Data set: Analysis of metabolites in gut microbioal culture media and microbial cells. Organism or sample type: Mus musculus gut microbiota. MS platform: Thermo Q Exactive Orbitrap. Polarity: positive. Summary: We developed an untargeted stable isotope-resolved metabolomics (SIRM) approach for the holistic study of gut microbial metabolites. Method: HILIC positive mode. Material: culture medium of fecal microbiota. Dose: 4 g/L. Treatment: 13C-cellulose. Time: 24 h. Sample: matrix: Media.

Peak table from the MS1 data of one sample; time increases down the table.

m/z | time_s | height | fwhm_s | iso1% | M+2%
335.0902 | 648 | 5.2e5 | 11 | - | -
185.0556 | 648 | 5.0e5 | 10 | - | -
301.1502 | 649 | 1.0e6 | 13 | 13 | -
241.1292 | 649 | 5.4e5 | 11 | - | -
371.1444 | 650 | 3.7e6 | 11 | 16 | 2
177.9991 | 650 | 2.2e6 | 11 | 7 | 11
240.1703 | 650 | 5.3e5 | 29 | - | -
422.1220 | 652 | 3.9e6 | 10 | 15 | 3
328.0514 | 652 | 7.1e5 | 14 | - | -
143.1179 | 652 | 4.8e5 | 20 | - | -
374.1188 | 653 | 3.0e6 | 10 | 14 | -
120.0116 | 653 | 1.9e6 | 11 | - | -
219.0102 | 653 | 8.3e5 | 11 | - | -
122.0272 | 653 | 7.2e5 | 23 | - | -
358.0619 | 653 | 5.0e5 | 11 | - | -
284.0253 | 655 | 2.2e6 | 14 | 7 | 9
258.1445 | 655 | 5.2e5 | 11 | 16 | -
420.1425 | 656 | 5.5e5 | 13 | - | -
345.1763 | 658 | 1.7e6 | 14 | 15 | -
343.1719 | 659 | 4.1e6 | 13 | 14 | -
487.2138 | 662 | 2.1e6 | 10 | 19 | -
249.1442 | 662 | 5.5e5 | 11 | - | -
374.9800 | 662 | 5.1e5 | 16 | - | -
393.9570 | 663 | 9.5e5 | 23 | 14 | 24
218.1245 | 665 | 1.1e6 | 10 | - | -
202.1311 | 665 | 9.7e5 | 11 | 27 | -
244.1289 | 665 | 9.6e5 | 10 | 9 | -
309.0746 | 665 | 8.6e5 | 13 | 8 | -
335.0903 | 665 | 8.0e5 | 11 | 18 | -
201.0504 | 665 | 6.7e5 | 9 | 8 | -
241.1543 | 665 | 5.8e5 | 34 | - | -
329.1562 | 666 | 2.0e6 | 13 | 12 | 28
138.0913 | 666 | 1.5e6 | 252 | - | -
369.0237 | 666 | 1.0e6 | 13 | 13 | 14
228.0613 | 666 | 9.9e5 | 11 | 9 | -
262.1393 | 668 | 6.0e5 | 11 | - | -
427.9447 | 669 | 5.1e5 | 13 | 14 | 33
270.1190 | 672 | 8.9e5 | 19 | 25 | -
448.9626 | 673 | 1.7e6 | 11 | 17 | 24
432.0015 | 673 | 1.4e6 | 13 | 19 | 18
